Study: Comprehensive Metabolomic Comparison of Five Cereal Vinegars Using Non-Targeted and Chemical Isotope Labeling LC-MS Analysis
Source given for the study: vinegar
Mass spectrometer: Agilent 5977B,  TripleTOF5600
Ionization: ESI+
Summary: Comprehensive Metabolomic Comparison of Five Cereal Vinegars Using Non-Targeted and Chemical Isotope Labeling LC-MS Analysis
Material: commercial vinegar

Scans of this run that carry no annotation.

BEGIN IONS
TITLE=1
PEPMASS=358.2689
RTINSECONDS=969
55.0581 21
56.0511 3
70.0681 5
72.0830 88
86.0977 49
88.0508 4
140.0467 5
144.0805 10
153.0733 4
155.0510 13
160.1322 100
161.0690 7
166.0740 4
171.1472 98
185.1671 8
199.1434 49
199.1869 4
211.0368 6
211.0557 10
224.0818 9
259.1980 14
340.1487 11
341.0791 13
END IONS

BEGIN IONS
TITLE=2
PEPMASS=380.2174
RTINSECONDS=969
57.0722 9
84.0458 11
91.0523 23
120.0851 13
134.1029 27
138.0928 38
140.1098 63
209.0998 26
237.1603 100
265.1580 19
362.2763 62
END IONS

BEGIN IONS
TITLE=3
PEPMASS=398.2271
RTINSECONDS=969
70.0685 13
70.0741 15
86.0639 6
86.0996 56
93.0732 6
96.0429 18
98.0567 24
116.0678 19
116.0742 19
136.0440 21
152.0997 15
152.1077 100
192.1065 17
211.1352 9
239.1007 37
267.1322 10
279.0631 10
308.1165 42
323.1058 43
334.0724 22
352.1554 23
380.1420 35
380.1805 94
END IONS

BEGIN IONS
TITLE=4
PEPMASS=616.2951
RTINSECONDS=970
70.0687 18
86.0984 6
179.0498 4
263.1382 100
347.1205 7
376.2214 17
386.2403 4
401.1577 12
END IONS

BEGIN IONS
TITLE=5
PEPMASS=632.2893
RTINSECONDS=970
120.0751 9
144.0986 15
144.1065 29
230.1067 49
326.1227 44
342.1258 15
354.2029 30
390.2009 72
443.1801 34
614.2556 100
614.3010 20
632.2979 20
END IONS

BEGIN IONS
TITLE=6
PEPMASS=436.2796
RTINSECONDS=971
69.0708 1
86.0983 9
96.0444 9
97.0619 2
130.0805 2
141.1011 4
149.0228 5
157.0987 9
169.0976 2
182.1549 11
197.1536 2
207.0651 7
225.1563 6
225.1627 1
259.0884 2
277.1908 23
323.1585 5
323.1934 11
418.1567 8
418.2390 1
418.2751 3
436.2781 100
END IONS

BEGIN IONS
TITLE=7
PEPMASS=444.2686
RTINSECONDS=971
86.0969 38
98.0665 22
99.0381 16
159.0764 28
166.1122 28
184.1283 37
197.0941 8
233.1446 34
248.1026 17
250.0996 100
273.1269 18
347.1486 51
347.1653 56
380.1227 11
386.1405 43
426.1218 23
END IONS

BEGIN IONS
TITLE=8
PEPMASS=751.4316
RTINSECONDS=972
86.0998 14
171.1168 7
181.0928 4
186.0868 10
199.1809 19
228.1362 5
294.1644 4
294.1841 27
299.1655 19
306.1775 4
317.1897 4
351.2029 8
384.2556 13
407.2638 78
430.2639 40
435.2349 13
435.2560 22
435.2858 11
464.2971 5
492.2669 26
492.2859 19
535.2632 7
543.3403 5
549.3000 92
620.3103 25
620.3414 100
733.4347 44
751.4273 91
END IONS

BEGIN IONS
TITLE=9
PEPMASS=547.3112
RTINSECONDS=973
70.0682 16
144.1026 32
191.0165 5
257.1860 8
263.1382 100
432.2440 3
503.2133 7
END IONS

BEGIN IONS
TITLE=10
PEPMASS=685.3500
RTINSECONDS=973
147.0590 3
158.0873 1
222.0835 2
225.0969 2
263.1407 1
281.0474 1
342.0024 3
342.0232 8
351.1935 1
358.0246 2
430.0755 18
457.2462 1
519.1330 1
531.2530 5
535.2534 1
614.2855 3
614.3275 6
667.2747 8
667.3488 7
685.3436 100
END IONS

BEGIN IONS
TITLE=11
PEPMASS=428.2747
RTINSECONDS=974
55.0574 19
70.0741 26
72.0822 90
86.0996 17
99.0457 35
152.1096 35
168.0606 7
170.1181 96
180.1005 23
184.1294 4
198.1131 100
205.0798 8
217.1570 6
230.0785 34
231.1665 70
231.1769 57
267.1186 5
275.1986 5
297.1795 19
329.1474 5
428.2704 17
428.2791 29
END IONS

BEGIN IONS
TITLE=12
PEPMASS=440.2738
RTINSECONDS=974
69.0754 6
70.0670 7
86.0984 100
99.0423 5
116.0727 29
152.0690 6
166.1196 4
180.0635 7
184.1314 64
194.1100 7
196.0693 7
212.1126 19
212.1292 73
215.0620 8
217.1439 10
220.1154 5
228.1011 10
229.1489 31
229.1616 9
230.0774 8
254.1432 6
293.1556 18
325.1959 9
325.2146 28
339.1359 3
343.1448 3
394.1941 7
422.1649 21
440.2766 18
END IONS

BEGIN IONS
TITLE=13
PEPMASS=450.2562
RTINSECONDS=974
86.0952 1
120.0821 2
132.0842 2
167.0623 1
178.0792 1
204.1039 2
220.0798 1
238.1063 16
252.1218 2
262.1117 2
277.1229 1
291.1332 1
291.1682 4
319.1729 2
336.1110 1
337.1694 33
351.1944 2
359.1566 2
432.1562 1
432.2090 1
450.2512 100
END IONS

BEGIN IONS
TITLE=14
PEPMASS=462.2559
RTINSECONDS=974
72.0837 2
73.0533 1
116.0691 2
139.0440 4
140.0802 2
165.0219 2
171.1501 3
227.0663 6
252.1169 2
252.1359 6
264.1239 1
266.1128 1
271.1076 2
302.1497 2
319.1898 7
319.2047 8
341.0227 1
365.2049 21
426.2532 4
444.2387 4
444.2952 2
462.2578 100
END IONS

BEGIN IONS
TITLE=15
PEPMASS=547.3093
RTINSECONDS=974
70.0667 14
144.0524 3
144.1011 31
183.1416 4
191.0231 11
239.1751 4
257.1925 9
263.1394 100
269.1233 5
511.2213 5
END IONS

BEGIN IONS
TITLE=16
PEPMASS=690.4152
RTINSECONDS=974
86.0982 7
157.1378 2
186.0885 5
199.1822 8
225.1903 2
227.1812 1
228.1264 2
228.1408 2
242.1416 1
253.1889 2
254.1447 1
271.1789 14
279.1696 2
284.2007 2
295.2401 1
299.1708 19
367.2318 3
384.2524 5
384.2707 3
412.2529 20
418.2176 2
464.2292 2
464.2518 3
480.3158 2
480.3684 1
497.3463 7
514.3123 1
525.3066 2
525.3373 16
525.3649 3
559.3203 2
654.3165 1
672.3701 1
672.4066 1
688.2421 1
690.4124 100
END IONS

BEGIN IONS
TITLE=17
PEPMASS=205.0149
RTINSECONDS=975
56.9696 25
65.0417 6
77.0359 5
87.0452 52
93.0673 28
94.0642 8
107.0828 8
121.1001 6
133.0788 9
149.0218 45
159.0136 100
177.0142 11
END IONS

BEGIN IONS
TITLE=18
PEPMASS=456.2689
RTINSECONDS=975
70.0686 14
79.0600 7
86.0962 38
154.1218 3
158.0651 12
170.0785 25
200.1284 100
206.1167 11
219.0262 9
220.0358 27
224.0934 4
228.1209 63
229.1486 7
249.0126 15
313.2108 22
313.2370 4
341.2028 20
END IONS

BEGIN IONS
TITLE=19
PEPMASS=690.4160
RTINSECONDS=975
86.0983 14
120.0773 4
157.1332 10
185.1259 5
186.0857 13
199.1765 17
227.1751 4
228.1341 6
228.1399 3
246.0661 3
253.1844 5
271.1630 15
271.1786 23
279.1681 13
299.1704 60
335.1103 7
367.2114 6
367.2325 13
384.2617 18
412.2454 19
412.2622 28
464.2523 8
464.2688 2
487.1941 4
497.3516 16
523.6833 2
525.3143 14
525.3360 15
525.3585 5
589.1627 2
646.2659 10
672.2182 8
672.2786 13
672.3939 8
690.4119 100
END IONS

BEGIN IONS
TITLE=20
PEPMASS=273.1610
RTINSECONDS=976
91.0599 18
115.0525 4
117.0616 7
117.0768 7
118.0670 7
128.0675 7
129.0748 9
152.0593 4
157.0997 10
170.0550 5
200.0728 100
END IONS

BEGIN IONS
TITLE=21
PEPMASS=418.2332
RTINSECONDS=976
70.0684 28
72.0842 5
81.0684 6
86.0981 21
112.0688 10
112.0785 23
120.0835 20
140.0704 97
225.1622 14
228.9233 28
234.0335 14
235.0168 5
265.0616 20
287.0874 21
309.0698 16
323.0805 22
339.0876 23
374.1468 24
383.1141 30
400.1471 28
400.2250 34
400.2511 18
401.1636 18
418.2307 100
END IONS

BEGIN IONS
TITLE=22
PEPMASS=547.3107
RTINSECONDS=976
70.0666 16
144.1038 26
191.0107 5
217.1354 6
231.0797 10
257.1855 6
263.1064 4
263.1382 100
324.0973 4
529.2318 7
END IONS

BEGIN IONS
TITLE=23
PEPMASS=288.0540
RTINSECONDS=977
55.0576 7
67.0544 6
98.9758 100
108.0529 5
115.0502 16
125.0936 17
128.0651 11
150.0892 6
172.8648 7
188.0701 21
197.0515 14
202.0814 29
219.0358 45
END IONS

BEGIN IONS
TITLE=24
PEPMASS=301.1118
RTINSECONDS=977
91.0563 18
107.0559 6
120.0820 21
128.0635 17
136.0720 4
143.0766 9
153.0733 19
154.0632 24
155.0434 42
167.0712 5
168.0714 20
169.0553 25
183.0755 5
185.1034 31
187.1263 85
196.1037 11
197.0638 16
198.0864 91
237.0929 23
241.0861 100
241.0960 26
243.0800 12
255.1026 45
255.1173 27
257.1176 9
END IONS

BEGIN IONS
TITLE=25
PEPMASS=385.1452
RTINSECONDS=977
79.0538 6
98.9727 2
121.0629 3
124.0776 4
133.9877 1
137.0582 7
137.0772 3
140.0670 2
155.0475 11
161.1062 4
173.0653 2
195.0583 29
202.0704 5
205.0716 3
207.0864 2
213.0697 30
223.0710 14
241.0812 3
249.0893 5
251.0712 2
261.0638 6
261.0946 4
262.1207 6
269.0675 8
281.0990 42
281.1215 10
299.0897 10
299.1087 18
340.1369 2
367.1234 20
385.1488 100
END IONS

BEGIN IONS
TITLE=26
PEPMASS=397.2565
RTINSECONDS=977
84.0820 16
107.0540 18
130.0418 40
133.9983 76
134.0922 10
197.1307 24
204.0976 12
219.0392 90
234.0474 100
250.0671 69
283.1184 44
361.2670 50
379.2454 51
END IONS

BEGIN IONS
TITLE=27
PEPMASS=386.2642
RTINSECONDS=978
69.0728 6
72.0827 16
86.0975 100
114.0942 10
132.1010 7
133.9991 10
203.0758 6
245.1833 30
255.1655 18
286.0900 5
END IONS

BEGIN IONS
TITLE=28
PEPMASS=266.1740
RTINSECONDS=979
69.0722 15
72.9406 3
80.0480 10
81.0559 13
92.0544 14
103.0563 7
109.0514 42
110.0549 12
116.0547 4
122.0208 51
127.0503 17
128.0530 23
128.0645 13
129.0670 42
131.0450 8
145.0553 22
145.0672 22
146.0686 31
152.1077 100
166.0099 33
173.0545 15
174.0593 29
176.0553 10
190.0632 30
191.0612 15
191.0767 13
206.0856 5
206.0968 16
218.0944 65
223.1050 22
248.1140 23
266.1717 99
END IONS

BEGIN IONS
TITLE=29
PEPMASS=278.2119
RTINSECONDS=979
69.0719 3
77.0429 1
79.0615 2
94.0642 5
95.0742 2
119.0583 6
122.0599 11
123.0698 2
135.0674 5
136.0747 12
141.1236 2
146.0615 2
148.0690 2
150.0877 3
160.1000 4
163.1040 3
165.0542 9
176.0731 1
179.1346 3
187.0711 3
190.1002 1
192.1234 3
192.1359 3
278.2086 100
END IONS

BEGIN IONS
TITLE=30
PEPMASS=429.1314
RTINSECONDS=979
70.0678 3
86.0961 4
133.9918 87
144.0797 24
171.0927 17
182.0623 5
190.0506 7
234.0452 100
269.1037 5
269.1546 9
281.1230 5
297.1540 5
298.1060 5
401.1389 23
411.1804 8
411.2068 16
411.2180 6
429.1319 19
END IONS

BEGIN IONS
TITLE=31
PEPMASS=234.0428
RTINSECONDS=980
55.0609 5
72.9352 6
77.0442 5
79.0569 7
84.0453 5
105.0741 22
106.9856 4
107.9761 4
133.9898 100
152.0068 9
155.0754 7
173.0868 10
192.9467 5
216.1245 11
END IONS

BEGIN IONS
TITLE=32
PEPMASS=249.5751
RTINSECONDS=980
56.9661 12
78.0493 11
91.0572 13
105.0717 26
115.0543 18
123.0416 10
133.0638 27
133.1055 8
147.9809 11
149.1000 13
152.0555 12
160.9913 21
161.0593 30
162.0064 9
162.9688 18
167.0682 42
175.0007 12
181.0591 9
184.9826 19
187.9851 16
189.0858 10
190.9670 26
191.0076 23
196.0762 13
201.0547 10
204.9763 45
205.0223 27
205.9795 15
206.9972 20
220.0088 66
220.0934 17
229.0548 18
229.0719 7
231.1325 21
232.0150 11
235.0271 100
END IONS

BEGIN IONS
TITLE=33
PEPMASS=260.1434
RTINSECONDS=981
50.0216 5
51.0248 3
53.0438 3
77.0402 20
79.0559 32
103.0558 29
104.0491 4
105.0709 100
144.0777 7
155.0818 4
156.0794 15
168.0843 3
260.1433 72
END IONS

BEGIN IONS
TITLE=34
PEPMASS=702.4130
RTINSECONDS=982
70.0674 2
86.1000 2
120.0789 1
169.0976 1
181.0856 1
183.1515 9
211.1414 10
214.1150 3
256.1637 2
257.1351 2
279.1673 4
281.2967 1
282.1791 12
282.2028 1
325.2117 1
344.1732 2
353.2100 5
353.2210 7
361.2121 2
396.2682 4
424.2389 6
424.2597 5
429.2389 1
507.2085 1
571.3189 8
571.3471 2
684.3174 2
702.4062 100
END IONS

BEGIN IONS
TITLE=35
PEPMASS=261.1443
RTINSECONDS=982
67.0541 30
77.0414 49
81.0723 17
103.0611 28
105.0666 95
106.0693 100
120.0828 10
155.1020 58
156.0860 23
168.9838 24
END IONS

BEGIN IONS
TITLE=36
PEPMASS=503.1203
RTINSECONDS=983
120.0796 77
190.9926 11
191.0839 7
225.0579 8
247.1156 25
275.0527 53
289.1463 73
295.0641 18
353.0924 10
388.2080 32
390.1290 11
413.0473 44
426.0652 33
427.1130 100
442.0699 23
457.1037 80
457.1513 46
END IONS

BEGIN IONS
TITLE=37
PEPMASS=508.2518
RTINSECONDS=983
120.0766 2
206.0743 6
249.1218 9
291.1079 17
291.1339 45
301.1520 7
315.1345 5
337.1816 3
349.1759 8
508.2510 100
END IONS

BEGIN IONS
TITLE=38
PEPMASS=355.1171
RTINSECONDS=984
122.0348 25
137.0576 38
144.0616 23
151.0477 24
152.0654 28
165.0689 39
168.0545 70
189.0709 66
194.0681 21
196.0600 27
203.0747 33
208.0834 50
208.0977 36
211.0736 100
219.0800 43
227.0641 23
233.0954 47
236.0894 27
239.0666 35
241.0436 48
245.0578 24
247.0656 30
249.0906 24
250.9696 55
251.1010 58
253.0895 79
265.0864 22
266.9949 78
271.0986 95
277.0795 77
279.0961 51
280.1097 39
296.1049 53
309.2013 20
311.1295 44
355.1162 43
END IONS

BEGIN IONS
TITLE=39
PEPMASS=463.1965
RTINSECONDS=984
86.0972 15
120.0828 60
191.0644 11
207.0336 34
249.1118 12
291.1114 100
291.1316 93
301.0736 14
304.1583 27
324.0973 14
346.1169 29
350.1602 44
350.1787 88
END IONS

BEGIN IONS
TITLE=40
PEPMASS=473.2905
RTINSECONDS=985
86.0987 58
120.0783 5
169.0739 48
170.0593 100
215.0813 24
222.1595 14
241.1303 29
342.1561 17
399.2200 19
410.2542 9
455.2072 20
END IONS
